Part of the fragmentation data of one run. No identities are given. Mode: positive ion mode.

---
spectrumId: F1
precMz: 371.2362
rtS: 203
mz_values: [80.0540, 89.0582, 90.0623, 102.0683, 124.0777, 133.0848, 144.0751, 155.0983, 177.1108, 188.1039, 199.1243, 210.1172, 221.1360, 369.1903]
intensity_values: [123, 799, 117, 123, 131, 999, 252, 217, 522, 147, 91, 115, 92, 209]

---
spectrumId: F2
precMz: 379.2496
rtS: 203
mz_values: [89.0574, 103.0359, 133.0844, 144.0741, 166.0920, 177.1140, 195.0899, 232.1256, 243.1496, 262.1259, 265.1668, 362.2295, 362.7280, 373.2192]
intensity_values: [886, 264, 999, 340, 635, 453, 278, 254, 244, 247, 278, 656, 244, 316]

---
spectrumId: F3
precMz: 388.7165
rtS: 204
mz_values: [89.0588, 103.0375, 133.0869, 166.0884, 168.0460, 173.0829, 188.1050, 210.1170, 217.1111, 225.0900, 291.1273, 357.1954, 386.2098, 387.1228]
intensity_values: [528, 666, 999, 964, 654, 804, 976, 850, 482, 643, 517, 689, 574, 551]

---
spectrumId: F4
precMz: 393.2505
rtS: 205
mz_values: [87.0431, 89.0589, 102.0680, 124.0787, 133.0856, 155.0994, 166.0911, 177.1118, 188.1106, 199.1254, 221.1376, 243.1535, 384.2371, 391.1941]
intensity_values: [119, 999, 194, 107, 814, 260, 194, 735, 123, 107, 369, 110, 108, 234]

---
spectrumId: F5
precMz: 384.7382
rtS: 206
mz_values: [80.0541, 89.0589, 90.0609, 102.0666, 124.0808, 133.0840, 134.0874, 146.0947, 155.0991, 164.1035, 177.1114, 199.1257, 221.1412, 265.1619]
intensity_values: [63, 722, 79, 250, 120, 999, 68, 167, 225, 59, 284, 172, 106, 56]

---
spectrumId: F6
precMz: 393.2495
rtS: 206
mz_values: [80.0541, 89.0587, 90.0627, 102.0683, 124.0814, 133.0847, 155.0991, 166.0913, 177.1121, 199.0187, 210.1150, 221.1364, 384.2291, 391.1895]
intensity_values: [112, 999, 131, 160, 221, 868, 393, 234, 486, 361, 131, 175, 184, 201]

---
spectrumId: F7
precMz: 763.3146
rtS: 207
mz_values: [153.0790, 195.1359, 199.0196, 200.0313, 218.0301, 350.0832, 393.1522, 394.1558, 396.1683, 451.2053, 516.1556, 597.1879, 622.0260, 761.3958]
intensity_values: [51, 82, 299, 51, 56, 56, 999, 225, 72, 67, 58, 53, 51, 66]

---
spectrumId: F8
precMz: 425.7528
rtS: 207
mz_values: [89.0584, 90.0631, 133.0851, 144.0773, 166.0888, 177.1105, 188.1037, 210.1148, 221.1390, 232.1295, 254.1417, 406.2512, 417.2411, 417.7437]
intensity_values: [947, 146, 999, 515, 499, 468, 559, 323, 250, 297, 203, 150, 513, 142]

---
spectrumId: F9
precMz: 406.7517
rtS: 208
mz_values: [80.0536, 87.0435, 89.0585, 102.0650, 124.0800, 133.0851, 155.0986, 168.1104, 177.1119, 178.1168, 193.0469, 221.1386, 222.1419, 243.1540]
intensity_values: [161, 81, 807, 180, 359, 999, 543, 70, 476, 75, 196, 82, 76, 140]

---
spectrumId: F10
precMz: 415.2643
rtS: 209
mz_values: [80.0548, 87.0418, 89.0588, 124.0804, 133.0860, 144.0778, 155.0984, 166.0871, 177.1116, 199.1277, 221.1390, 255.1147, 406.2448, 413.2043]
intensity_values: [159, 109, 999, 159, 883, 279, 231, 175, 635, 195, 338, 156, 141, 151]

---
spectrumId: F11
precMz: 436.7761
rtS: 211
mz_values: [80.0551, 89.0580, 124.0803, 133.0858, 134.0872, 144.0772, 177.1118, 188.1065, 199.1247, 200.1267, 221.1395, 243.1548, 265.1709, 428.7607]
intensity_values: [106, 999, 90, 671, 103, 96, 812, 124, 197, 87, 289, 165, 109, 115]

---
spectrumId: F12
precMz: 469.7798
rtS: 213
mz_values: [89.0581, 124.0813, 133.0865, 144.0726, 166.0890, 177.1113, 188.1064, 210.1157, 221.1382, 276.1612, 450.2761, 458.7896, 461.2662, 461.7694]
intensity_values: [999, 132, 769, 132, 342, 599, 334, 131, 532, 162, 249, 201, 550, 228]

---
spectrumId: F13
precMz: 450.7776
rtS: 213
mz_values: [80.0543, 87.0445, 89.0588, 102.0680, 124.0819, 133.0853, 149.0229, 155.0991, 156.1040, 168.1080, 177.1119, 193.0504, 199.1239, 221.1368]
intensity_values: [172, 99, 853, 120, 183, 999, 82, 310, 65, 76, 489, 332, 166, 169]

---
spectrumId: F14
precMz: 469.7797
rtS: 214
mz_values: [89.0586, 133.0846, 144.0755, 166.0906, 177.1145, 188.1015, 210.1162, 221.1407, 232.1313, 254.1416, 276.1620, 450.2711, 458.7855, 461.2608]
intensity_values: [554, 999, 303, 583, 368, 301, 340, 250, 315, 299, 207, 209, 234, 521]

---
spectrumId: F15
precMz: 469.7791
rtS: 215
mz_values: [89.0590, 102.0667, 133.0824, 144.0777, 155.0960, 166.0869, 177.1134, 188.1035, 199.1239, 221.1396, 265.1653, 458.7900, 461.2663, 461.7665]
intensity_values: [999, 161, 314, 114, 108, 209, 390, 205, 153, 331, 110, 119, 153, 110]

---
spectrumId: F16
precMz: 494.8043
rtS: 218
mz_values: [87.0418, 89.0592, 124.0812, 133.0848, 146.0930, 155.0998, 177.1115, 178.1142, 193.0477, 199.1274, 221.1387, 243.1526, 265.1625, 475.1908]
intensity_values: [127, 789, 158, 999, 211, 254, 790, 139, 467, 273, 207, 111, 128, 119]

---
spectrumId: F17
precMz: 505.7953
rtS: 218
mz_values: [89.0587, 133.0842, 134.0913, 144.0770, 166.0891, 175.0985, 177.1127, 188.1050, 199.1247, 210.1147, 221.1429, 232.1269, 297.2221, 473.2542]
intensity_values: [999, 838, 144, 186, 248, 154, 552, 247, 165, 192, 134, 135, 190, 145]

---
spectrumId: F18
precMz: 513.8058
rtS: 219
mz_values: [80.0554, 89.0589, 133.0846, 144.0772, 166.0867, 173.0776, 177.1131, 210.1130, 221.1395, 232.1298, 254.1477, 502.8163, 505.2945, 511.1823]
intensity_values: [149, 593, 999, 198, 176, 164, 671, 306, 152, 329, 171, 203, 245, 233]

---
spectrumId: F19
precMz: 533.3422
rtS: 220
mz_values: [89.0589, 133.0863, 149.0212, 177.1117, 193.0492, 210.1147, 276.1554, 277.0478, 516.3177, 519.2440, 524.8273, 525.3298, 527.3079, 527.8124]
intensity_values: [565, 805, 240, 468, 999, 190, 278, 332, 212, 272, 616, 317, 719, 237]

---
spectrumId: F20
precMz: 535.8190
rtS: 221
mz_values: [89.0592, 133.0847, 149.0237, 177.1112, 193.0493, 194.0527, 210.1167, 221.1384, 232.1300, 254.1407, 519.2425, 524.8257, 527.3031, 527.8027]
intensity_values: [315, 405, 173, 88, 999, 135, 121, 101, 172, 100, 380, 93, 178, 216]

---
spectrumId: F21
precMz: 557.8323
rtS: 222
mz_values: [89.0589, 133.0854, 144.0750, 166.0922, 177.1126, 210.1184, 276.1539, 547.3446, 549.3204, 549.8212, 550.3181, 555.3563, 555.8534, 557.8351]
intensity_values: [999, 688, 215, 262, 455, 178, 161, 208, 455, 437, 219, 250, 179, 736]

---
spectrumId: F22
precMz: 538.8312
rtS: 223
mz_values: [87.0423, 89.0581, 102.0654, 124.0829, 131.0730, 133.0853, 146.0945, 155.1005, 177.1104, 193.0476, 199.1285, 221.1380, 265.1646, 519.2480]
intensity_values: [171, 999, 116, 101, 114, 718, 102, 209, 684, 270, 340, 143, 149, 176]

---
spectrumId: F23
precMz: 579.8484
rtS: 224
mz_values: [89.0592, 133.0840, 149.0227, 177.1122, 193.0489, 210.1184, 221.1365, 563.2715, 568.8539, 569.3486, 571.3343, 571.8366, 572.3343, 579.8441]
intensity_values: [503, 529, 249, 281, 999, 139, 176, 398, 193, 142, 343, 224, 143, 554]

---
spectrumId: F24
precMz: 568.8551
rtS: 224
mz_values: [87.0432, 89.0586, 133.0854, 166.0920, 177.1118, 188.1022, 210.1176, 221.1409, 232.1284, 243.1499, 265.1626, 276.1595, 567.3009, 568.8613]
intensity_values: [156, 779, 999, 183, 652, 249, 226, 438, 146, 146, 144, 154, 475, 150]

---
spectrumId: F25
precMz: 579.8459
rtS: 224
mz_values: [89.0591, 133.0847, 149.0229, 166.0907, 177.1136, 193.0480, 194.0517, 221.1370, 232.1294, 237.0749, 563.2681, 571.3380, 571.8351, 579.8442]
intensity_values: [402, 519, 220, 131, 379, 999, 190, 125, 187, 154, 487, 294, 208, 397]

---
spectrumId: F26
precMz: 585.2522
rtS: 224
mz_values: [89.0577, 182.0589, 193.0492, 582.1395, 582.3253, 582.6912, 582.8258, 583.1866, 583.3254, 585.2513]
intensity_values: [25, 22, 42, 18, 786, 18, 514, 22, 233, 999]

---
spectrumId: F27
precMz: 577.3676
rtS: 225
mz_values: [89.0587, 133.0839, 149.0231, 177.1149, 193.0480, 221.1391, 237.0749, 254.1435, 563.2687, 568.8550, 569.3625, 571.3348, 571.8304, 577.3748]
intensity_values: [999, 819, 515, 264, 936, 184, 194, 172, 430, 270, 244, 309, 260, 230]

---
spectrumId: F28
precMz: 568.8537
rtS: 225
mz_values: [89.0588, 103.0379, 133.0854, 144.0799, 177.1108, 188.1031, 199.1250, 210.1166, 221.1381, 243.1531, 254.1430, 265.1649, 560.3464, 567.2961]
intensity_values: [896, 214, 999, 156, 742, 366, 210, 192, 539, 223, 252, 287, 180, 406]

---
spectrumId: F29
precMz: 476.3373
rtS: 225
mz_values: [112.1074, 165.0778, 245.1928, 281.1308, 288.2092, 315.1416, 360.2572, 362.2542, 376.2841, 432.3086, 434.2938, 435.2944, 458.1443, 476.3349]
intensity_values: [60, 42, 51, 73, 56, 62, 73, 49, 58, 62, 183, 85, 52, 999]

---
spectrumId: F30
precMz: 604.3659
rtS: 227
mz_values: [89.0584, 133.0854, 134.0901, 155.0982, 177.1125, 193.0481, 199.1252, 221.1384, 243.1511, 265.1673, 593.3448, 601.3313, 601.8583, 602.3607]
intensity_values: [683, 999, 96, 161, 696, 305, 261, 413, 112, 94, 106, 95, 222, 122]

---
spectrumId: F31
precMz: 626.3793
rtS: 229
mz_values: [89.0586, 133.0852, 177.1114, 193.0497, 199.1253, 221.1395, 243.1483, 265.1634, 615.3569, 623.0336, 623.8757, 624.0364, 624.3335, 624.3771]
intensity_values: [462, 463, 361, 77, 73, 245, 78, 77, 76, 999, 130, 279, 76, 87]

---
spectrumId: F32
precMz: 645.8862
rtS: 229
mz_values: [89.0586, 133.0858, 166.0899, 177.1102, 188.1045, 254.1454, 265.1627, 634.8937, 635.3936, 637.3702, 637.8734, 643.4078, 643.9109, 645.8873]
intensity_values: [632, 963, 213, 356, 220, 203, 228, 225, 409, 492, 399, 380, 317, 999]

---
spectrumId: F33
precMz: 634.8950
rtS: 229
mz_values: [87.0447, 89.0579, 117.0916, 124.0781, 133.0845, 166.0925, 177.1117, 221.1403, 232.1283, 254.1415, 265.1691, 633.2986, 633.3417, 634.8989]
intensity_values: [114, 676, 118, 131, 999, 168, 643, 214, 115, 192, 107, 138, 486, 212]

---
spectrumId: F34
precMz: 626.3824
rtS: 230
mz_values: [89.0587, 117.0890, 124.0800, 133.0857, 155.0987, 177.1120, 199.1262, 243.1518, 265.1620, 541.0062, 623.0316, 623.8755, 624.0366, 624.3727]
intensity_values: [273, 69, 68, 375, 103, 347, 165, 77, 83, 74, 999, 83, 354, 90]

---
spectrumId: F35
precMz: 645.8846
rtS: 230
mz_values: [89.0579, 133.0858, 134.0890, 144.0773, 177.1109, 193.0485, 265.1623, 634.8909, 635.3898, 637.3741, 637.8792, 643.4061, 643.9210, 645.8838]
intensity_values: [908, 549, 171, 234, 454, 260, 162, 404, 182, 214, 151, 396, 234, 999]

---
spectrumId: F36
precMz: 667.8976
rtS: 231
mz_values: [89.0585, 133.0852, 149.0231, 177.1103, 193.0498, 221.1367, 237.0722, 651.3184, 656.9006, 659.3827, 659.8966, 665.4194, 665.9250, 667.8936]
intensity_values: [590, 638, 203, 231, 901, 161, 173, 229, 270, 310, 215, 622, 262, 999]

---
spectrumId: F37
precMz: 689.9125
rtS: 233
mz_values: [89.0605, 133.0860, 144.0753, 155.0965, 166.0898, 177.1137, 193.0472, 678.9263, 679.4211, 681.9160, 682.3967, 687.4360, 687.9317, 689.9103]
intensity_values: [482, 749, 172, 166, 372, 294, 183, 379, 307, 154, 158, 843, 372, 999]

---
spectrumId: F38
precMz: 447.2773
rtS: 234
mz_values: [80.0540, 89.0581, 102.0668, 133.0851, 146.0915, 155.0984, 177.1118, 221.1362, 252.0404, 257.0810, 412.2821, 428.1320, 429.1342, 445.1664]
intensity_values: [155, 709, 349, 465, 194, 292, 376, 187, 128, 132, 333, 999, 271, 472]

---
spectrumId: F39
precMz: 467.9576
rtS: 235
mz_values: [80.0533, 89.0589, 124.0807, 133.0844, 144.0784, 166.0909, 177.1105, 188.1012, 210.1161, 215.1210, 221.1386, 243.1550, 259.1556, 435.2616]
intensity_values: [178, 618, 277, 962, 269, 174, 999, 238, 153, 261, 234, 168, 199, 159]

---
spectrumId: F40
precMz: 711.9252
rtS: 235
mz_values: [87.0424, 89.0581, 133.0864, 144.0750, 166.0903, 177.1116, 193.0490, 221.1384, 309.1970, 700.9388, 704.4095, 709.4496, 709.9448, 711.9221]
intensity_values: [391, 348, 539, 348, 348, 791, 938, 352, 317, 295, 295, 999, 343, 925]

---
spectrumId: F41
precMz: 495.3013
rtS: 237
mz_values: [80.0536, 89.0588, 124.0813, 131.0663, 133.0845, 146.0989, 155.0992, 166.0867, 177.1111, 199.1246, 210.1116, 221.1395, 254.1429, 460.2486]
intensity_values: [134, 644, 242, 117, 999, 108, 120, 192, 596, 261, 125, 298, 104, 108]

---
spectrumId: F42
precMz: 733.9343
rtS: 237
mz_values: [89.0590, 131.0780, 133.0847, 173.0827, 177.1122, 243.1508, 273.1670, 276.1777, 498.1950, 726.4466, 731.3806, 731.4625, 731.9674, 733.9416]
intensity_values: [328, 144, 699, 160, 314, 160, 144, 194, 150, 157, 160, 464, 307, 999]

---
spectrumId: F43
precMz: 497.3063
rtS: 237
mz_values: [80.0543, 89.0585, 124.0697, 133.0857, 144.0756, 155.1008, 166.0913, 168.1087, 177.1125, 188.1041, 199.1242, 210.1184, 221.1362, 265.1576]
intensity_values: [155, 864, 119, 999, 149, 128, 254, 100, 402, 205, 212, 101, 240, 107]

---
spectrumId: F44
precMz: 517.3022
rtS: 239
mz_values: [89.0586, 126.0217, 133.0855, 177.1117, 208.0629, 227.1411, 319.2424, 337.2516, 462.2672, 463.2700, 464.2702, 480.2782, 481.2798, 498.2870]
intensity_values: [41, 71, 51, 57, 57, 50, 62, 192, 999, 228, 91, 359, 92, 137]

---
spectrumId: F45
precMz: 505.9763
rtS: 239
mz_values: [80.0525, 89.0580, 102.0681, 107.0691, 124.0776, 133.0855, 146.0930, 155.1013, 166.0870, 175.0842, 176.1031, 177.1113, 199.1270, 221.1337]
intensity_values: [221, 852, 240, 147, 274, 999, 263, 265, 80, 88, 80, 348, 228, 238]

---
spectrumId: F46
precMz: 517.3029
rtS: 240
mz_values: [89.0587, 126.0215, 133.0851, 208.0639, 213.1636, 319.2406, 337.2532, 338.2572, 462.2672, 463.2700, 464.2693, 480.2768, 481.2798, 498.2885]
intensity_values: [61, 119, 72, 50, 47, 61, 240, 56, 999, 304, 68, 381, 118, 135]

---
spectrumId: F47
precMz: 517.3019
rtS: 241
mz_values: [126.0209, 133.0849, 208.0631, 209.1319, 319.2396, 337.2520, 338.2553, 462.2673, 463.2704, 464.2687, 480.2767, 481.2814, 498.2861, 499.2914]
intensity_values: [121, 54, 61, 64, 63, 189, 50, 999, 285, 67, 358, 99, 148, 49]

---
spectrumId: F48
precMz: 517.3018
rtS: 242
mz_values: [126.0198, 159.1175, 208.0638, 213.1629, 227.1416, 319.2422, 337.2523, 338.2525, 462.2678, 463.2697, 464.2734, 480.2761, 481.2797, 498.2881]
intensity_values: [97, 40, 87, 65, 65, 51, 233, 69, 999, 257, 74, 362, 122, 148]

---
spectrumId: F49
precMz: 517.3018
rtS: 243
mz_values: [126.0215, 208.0638, 209.1322, 213.1643, 227.1423, 319.2396, 337.2524, 338.2565, 462.2676, 463.2712, 464.2688, 480.2769, 481.2824, 498.2897]
intensity_values: [94, 60, 61, 47, 59, 70, 208, 42, 999, 270, 78, 334, 113, 151]

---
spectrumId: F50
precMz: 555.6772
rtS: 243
mz_values: [89.0590, 133.0849, 155.0990, 166.0917, 177.1126, 210.1166, 265.1656, 500.2151, 501.2192, 518.2230, 519.2218, 536.2339, 538.2918, 541.3286]
intensity_values: [924, 999, 294, 269, 625, 254, 269, 490, 260, 396, 188, 496, 172, 188]

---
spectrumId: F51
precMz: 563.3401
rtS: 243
mz_values: [80.0555, 89.0584, 102.0661, 124.0799, 133.0867, 146.0930, 155.0986, 166.0906, 168.1076, 177.1110, 199.1240, 221.1386, 560.2618, 561.2618]
intensity_values: [341, 896, 250, 297, 809, 212, 488, 228, 212, 602, 440, 296, 999, 383]

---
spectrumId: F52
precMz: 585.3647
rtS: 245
mz_values: [87.0449, 89.0578, 102.0680, 124.0797, 133.0842, 146.0950, 166.0884, 177.1120, 199.1265, 200.1296, 210.1154, 221.1351, 265.1613, 485.3826]
intensity_values: [161, 842, 148, 114, 999, 143, 188, 590, 161, 127, 152, 250, 157, 302]

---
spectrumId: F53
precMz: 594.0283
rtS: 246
mz_values: [89.0588, 102.0660, 111.0716, 133.0847, 155.0985, 166.0917, 168.1076, 177.1122, 190.1182, 199.1250, 221.1365, 243.1531, 591.3564, 592.3547]
intensity_values: [746, 107, 151, 999, 180, 155, 136, 897, 98, 308, 496, 173, 115, 115]

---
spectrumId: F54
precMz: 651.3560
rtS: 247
mz_values: [87.0451, 133.0875, 146.0667, 177.1106, 271.0587, 276.1574, 331.1998, 352.1144, 374.3087, 418.1293, 538.2825, 553.8468, 554.2459, 651.3593]
intensity_values: [55, 56, 53, 48, 60, 48, 40, 40, 38, 41, 72, 40, 48, 999]

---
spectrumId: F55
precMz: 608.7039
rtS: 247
mz_values: [80.0531, 87.0422, 89.0588, 124.0792, 133.0868, 155.0992, 168.1083, 177.1120, 199.1238, 221.1424, 243.1516, 265.1578, 513.3754, 606.3420]
intensity_values: [156, 240, 733, 357, 999, 181, 104, 585, 278, 138, 144, 177, 374, 106]

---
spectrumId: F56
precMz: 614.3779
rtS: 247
mz_values: [89.0588, 124.0788, 133.0845, 177.1100, 188.1029, 199.1286, 221.1379, 232.1310, 243.1560, 254.1445, 265.1651, 287.1683, 299.1386, 513.3787]
intensity_values: [458, 221, 999, 663, 323, 300, 369, 204, 244, 333, 270, 201, 488, 501]

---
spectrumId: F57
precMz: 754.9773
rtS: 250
mz_values: [190.1196, 217.9212, 268.9643, 372.8210, 373.8208, 503.2513, 507.0740, 603.9721, 628.9758, 629.9597, 630.9751, 631.9744, 752.3458, 754.9774]
intensity_values: [41, 75, 41, 999, 107, 51, 38, 38, 87, 112, 79, 43, 43, 743]

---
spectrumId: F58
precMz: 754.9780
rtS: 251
mz_values: [177.0409, 177.1147, 187.0781, 372.8234, 373.8217, 445.1264, 628.9749, 629.9600, 630.9608, 680.2258, 713.3683, 736.9540, 753.4200, 754.9773]
intensity_values: [26, 21, 22, 490, 93, 25, 25, 95, 46, 25, 24, 24, 25, 999]

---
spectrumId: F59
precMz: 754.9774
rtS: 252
mz_values: [105.0305, 187.0730, 270.0182, 279.2126, 351.2111, 372.8201, 373.8261, 429.0568, 578.2928, 629.9500, 630.9678, 631.9706, 753.4099, 754.9808]
intensity_values: [68, 78, 56, 58, 68, 680, 96, 54, 56, 56, 58, 63, 65, 999]

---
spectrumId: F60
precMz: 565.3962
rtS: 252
mz_values: [81.0673, 89.0610, 158.0910, 193.0459, 227.1484, 251.0762, 258.9789, 265.1649, 292.8400, 293.1028, 329.0293, 445.2429, 470.2406, 565.3960]
intensity_values: [53, 49, 45, 34, 55, 41, 35, 43, 37, 36, 53, 34, 41, 999]

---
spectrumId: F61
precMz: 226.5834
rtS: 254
mz_values: [116.9857, 125.0725, 147.0802, 170.0771, 189.1576, 191.1729, 192.0780, 202.0715, 204.9644, 206.0696, 207.1026, 214.0517, 215.0759, 216.0554]
intensity_values: [90, 74, 68, 68, 76, 79, 117, 65, 85, 71, 82, 85, 999, 68]

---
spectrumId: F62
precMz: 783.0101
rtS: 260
mz_values: [100.1107, 101.1151, 275.1143, 372.8254, 538.2429, 538.3403, 539.2505, 574.3693, 656.9565, 657.0078, 657.9966, 658.9960, 781.2708, 783.0110]
intensity_values: [309, 36, 16, 30, 23, 16, 17, 15, 16, 39, 152, 35, 20, 999]

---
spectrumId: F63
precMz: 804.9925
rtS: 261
mz_values: [89.0570, 100.1109, 189.1275, 285.1221, 297.1228, 299.1364, 475.1664, 552.7360, 553.3491, 671.1737, 717.2999, 785.0432, 801.2976, 804.9872]
intensity_values: [115, 414, 93, 93, 118, 352, 248, 107, 101, 96, 98, 110, 96, 999]

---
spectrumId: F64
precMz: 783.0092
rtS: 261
mz_values: [100.1109, 101.1135, 255.1009, 297.1191, 313.1514, 348.1620, 486.2834, 580.6821, 657.0130, 658.0005, 659.0005, 779.4456, 781.2739, 783.0086]
intensity_values: [342, 39, 27, 29, 32, 20, 21, 22, 33, 249, 61, 23, 82, 999]

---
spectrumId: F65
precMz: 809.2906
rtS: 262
mz_values: [226.0773, 239.1156, 241.0952, 253.0941, 267.1091, 285.1163, 299.1462, 353.1151, 441.2549, 475.1748, 476.1637, 494.2566, 694.1272, 809.2932]
intensity_values: [103, 103, 100, 119, 98, 190, 187, 147, 133, 280, 111, 98, 100, 999]

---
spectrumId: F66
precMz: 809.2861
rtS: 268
mz_values: [133.0862, 136.0769, 227.1188, 239.1229, 255.1156, 281.1257, 285.1205, 299.1349, 300.1495, 475.1686, 476.1730, 603.1819, 791.2930, 809.2857]
intensity_values: [83, 94, 86, 67, 93, 106, 68, 371, 83, 177, 71, 87, 102, 999]

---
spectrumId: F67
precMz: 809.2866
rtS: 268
mz_values: [89.0580, 199.1276, 205.0983, 241.1437, 285.1225, 299.1389, 369.1410, 459.1384, 475.1644, 476.1724, 607.2092, 634.2596, 781.4542, 809.2886]
intensity_values: [52, 61, 55, 55, 77, 119, 52, 69, 163, 50, 55, 57, 48, 999]

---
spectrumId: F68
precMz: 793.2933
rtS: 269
mz_values: [133.0845, 170.1046, 177.1060, 241.1299, 253.1266, 255.1148, 299.1386, 300.1513, 300.2018, 465.2229, 475.1708, 476.1764, 732.7731, 793.2933]
intensity_values: [216, 103, 127, 113, 132, 283, 999, 132, 105, 101, 235, 141, 103, 779]

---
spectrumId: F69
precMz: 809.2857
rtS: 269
mz_values: [227.1118, 241.1304, 299.1353, 301.1178, 301.1513, 340.1019, 369.1457, 449.1656, 457.1624, 459.1383, 475.1646, 476.1800, 502.1485, 809.2900]
intensity_values: [50, 116, 114, 69, 69, 52, 77, 63, 56, 66, 287, 128, 53, 999]

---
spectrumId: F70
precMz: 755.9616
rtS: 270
mz_values: [253.1309, 279.1145, 297.1236, 298.1267, 339.1335, 340.1383, 372.8208, 450.2091, 473.1556, 523.2349, 583.2560, 625.2674, 741.2745, 742.2799]
intensity_values: [102, 107, 999, 168, 252, 77, 97, 77, 270, 162, 249, 115, 329, 98]

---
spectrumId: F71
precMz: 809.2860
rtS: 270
mz_values: [187.0855, 239.1252, 240.1184, 241.1299, 283.1141, 290.1208, 299.1345, 300.1362, 318.1233, 475.1763, 476.1662, 603.1743, 805.2997, 809.2867]
intensity_values: [55, 58, 78, 169, 127, 74, 137, 136, 58, 195, 78, 138, 62, 999]

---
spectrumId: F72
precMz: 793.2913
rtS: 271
mz_values: [241.0965, 241.1357, 255.1116, 256.1189, 283.1054, 299.1382, 301.1178, 302.1166, 459.1418, 460.1457, 475.1680, 476.1695, 664.2437, 793.2941]
intensity_values: [180, 187, 338, 140, 171, 731, 257, 158, 155, 164, 407, 126, 128, 999]

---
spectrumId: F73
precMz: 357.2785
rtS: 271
mz_values: [81.0693, 83.0850, 95.0848, 105.0674, 137.1333, 155.1405, 201.1635, 215.1761, 247.1628, 299.1889, 339.2199, 341.7730, 355.2483, 357.2748]
intensity_values: [293, 334, 194, 206, 157, 157, 169, 161, 202, 285, 202, 169, 173, 999]

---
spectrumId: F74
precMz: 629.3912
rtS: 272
mz_values: [145.1019, 177.1133, 299.1400, 381.3145, 382.3112, 399.3218, 400.3294, 414.3000, 415.3055, 417.3374, 418.3426, 432.3159, 435.3432, 575.3557]
intensity_values: [200, 203, 230, 958, 383, 907, 350, 599, 216, 999, 411, 383, 197, 328]

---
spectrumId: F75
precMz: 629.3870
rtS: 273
mz_values: [121.1002, 159.1159, 227.1783, 299.1377, 381.3156, 382.3224, 399.3233, 400.3268, 414.3009, 417.3351, 432.3118, 433.3166, 575.3535, 593.3599]
intensity_values: [280, 244, 190, 508, 888, 260, 999, 475, 655, 514, 358, 190, 252, 203]

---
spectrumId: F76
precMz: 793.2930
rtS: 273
mz_values: [226.1114, 239.1128, 255.1105, 283.0993, 299.1410, 300.1434, 301.1189, 457.1621, 461.1496, 475.1673, 476.1858, 654.1843, 791.2931, 793.2843]
intensity_values: [155, 125, 210, 119, 677, 110, 146, 172, 95, 314, 95, 91, 134, 999]

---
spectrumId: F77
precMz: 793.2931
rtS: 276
mz_values: [133.0834, 226.1105, 227.1150, 239.1191, 255.1147, 283.1107, 297.1314, 299.1396, 300.1378, 301.1337, 475.1676, 476.1682, 775.2761, 793.2926]
intensity_values: [427, 197, 158, 189, 233, 128, 204, 521, 158, 179, 327, 212, 174, 999]

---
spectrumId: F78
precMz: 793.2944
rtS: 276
mz_values: [227.1167, 240.1268, 241.0945, 250.0901, 255.1113, 299.1419, 300.1395, 301.1175, 309.1951, 475.1741, 476.1715, 724.7448, 775.2983, 793.2905]
intensity_values: [69, 64, 93, 69, 253, 338, 93, 100, 60, 229, 175, 64, 73, 999]

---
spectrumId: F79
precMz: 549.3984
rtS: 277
mz_values: [140.0778, 155.1014, 166.0871, 175.0277, 217.0920, 221.0424, 342.1563, 413.2361, 493.1898, 509.4755, 511.2023, 534.2337, 546.8944, 549.3984]
intensity_values: [95, 106, 81, 74, 77, 70, 131, 131, 115, 79, 115, 72, 72, 999]

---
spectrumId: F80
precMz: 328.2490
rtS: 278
mz_values: [85.0059, 85.0272, 86.0257, 93.0689, 97.0991, 105.0679, 165.1208, 166.8536, 207.1234, 220.8811, 229.1040, 269.1781, 326.1768, 328.2448]
intensity_values: [82, 520, 114, 101, 82, 168, 89, 89, 86, 95, 120, 86, 89, 999]

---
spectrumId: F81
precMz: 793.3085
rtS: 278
mz_values: [133.0855, 225.1083, 241.1335, 255.1151, 281.1250, 283.1133, 284.1163, 299.1375, 301.1180, 457.1706, 475.1756, 476.1794, 585.1834, 615.2642]
intensity_values: [175, 196, 178, 496, 234, 293, 189, 999, 475, 273, 608, 332, 217, 203]

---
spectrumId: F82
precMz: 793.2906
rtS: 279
mz_values: [214.1057, 225.0970, 241.1345, 255.1116, 284.1217, 299.1378, 300.1468, 301.1198, 313.1465, 475.1692, 476.1634, 790.4813, 790.9877, 793.2974]
intensity_values: [101, 71, 105, 220, 77, 455, 90, 142, 88, 413, 84, 87, 91, 999]

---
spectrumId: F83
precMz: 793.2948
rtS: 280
mz_values: [191.1157, 239.1200, 241.0941, 255.1166, 271.1468, 283.1090, 297.1194, 299.1409, 300.1356, 301.1183, 475.1784, 493.1862, 791.2776, 793.2932]
intensity_values: [45, 41, 52, 89, 49, 122, 62, 328, 96, 110, 194, 38, 41, 999]

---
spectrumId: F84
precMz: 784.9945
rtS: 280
mz_values: [90.1200, 100.1117, 297.1200, 314.9414, 315.1060, 367.0221, 372.8159, 398.8386, 657.9933, 658.9953, 676.0193, 677.0034, 782.9479, 784.9949]
intensity_values: [90, 272, 86, 84, 71, 77, 77, 73, 999, 265, 150, 77, 73, 468]

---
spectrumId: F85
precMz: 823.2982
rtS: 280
mz_values: [205.0979, 227.1150, 242.1340, 269.1288, 301.1181, 301.1516, 319.1196, 475.1646, 476.1741, 479.1913, 617.1829, 670.2574, 821.3098, 823.3024]
intensity_values: [217, 137, 324, 187, 180, 150, 177, 167, 361, 140, 147, 187, 247, 999]

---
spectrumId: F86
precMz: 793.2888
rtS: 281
mz_values: [241.0946, 255.1172, 260.0827, 283.1105, 284.1121, 290.0685, 299.1380, 300.1395, 301.1232, 393.1358, 475.1666, 476.1813, 478.1832, 793.2891]
intensity_values: [126, 211, 59, 219, 83, 60, 706, 126, 135, 57, 167, 69, 57, 999]

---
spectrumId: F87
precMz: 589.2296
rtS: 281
mz_values: [89.0588, 121.1040, 133.0840, 199.0858, 203.0723, 205.8622, 221.1354, 241.0944, 243.1160, 287.1013, 302.1285, 571.2227, 586.5475, 589.2327]
intensity_values: [222, 188, 564, 181, 205, 150, 192, 329, 209, 383, 154, 236, 195, 999]

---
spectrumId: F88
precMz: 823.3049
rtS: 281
mz_values: [162.0525, 241.1378, 248.1095, 297.1276, 299.1378, 305.9875, 383.1562, 475.1675, 476.1456, 497.2123, 523.1080, 601.2007, 821.2316, 823.2999]
intensity_values: [100, 78, 74, 89, 106, 74, 104, 156, 106, 80, 82, 91, 85, 999]

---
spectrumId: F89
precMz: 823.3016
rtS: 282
mz_values: [241.1253, 243.1147, 283.1055, 284.1226, 301.1538, 309.6917, 415.1948, 439.1588, 444.0401, 475.1672, 595.2535, 617.1983, 671.2504, 823.3006]
intensity_values: [141, 105, 149, 114, 176, 123, 105, 120, 120, 208, 126, 152, 111, 999]

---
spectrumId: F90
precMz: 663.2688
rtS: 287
mz_values: [102.0683, 133.0872, 136.0732, 146.0929, 223.1002, 225.1021, 233.0874, 297.1262, 315.0997, 315.1364, 331.1243, 583.2602, 584.2624, 663.2624]
intensity_values: [201, 171, 188, 168, 164, 161, 171, 325, 251, 416, 178, 490, 265, 999]

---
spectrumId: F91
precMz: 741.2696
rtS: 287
mz_values: [87.0433, 102.0638, 133.0865, 139.0688, 147.0576, 221.1216, 237.1661, 238.1073, 297.1194, 334.0093, 421.1866, 695.2709, 738.7990, 741.2756]
intensity_values: [85, 82, 78, 74, 78, 76, 98, 96, 145, 89, 76, 80, 82, 999]

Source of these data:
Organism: Homo sapiens
Mass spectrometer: maXis
Study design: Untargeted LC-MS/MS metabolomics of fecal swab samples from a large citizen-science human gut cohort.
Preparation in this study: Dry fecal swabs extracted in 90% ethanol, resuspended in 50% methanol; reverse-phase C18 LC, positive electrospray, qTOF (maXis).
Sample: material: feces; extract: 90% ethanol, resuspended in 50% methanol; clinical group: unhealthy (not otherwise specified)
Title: AmericanGut3K dataset
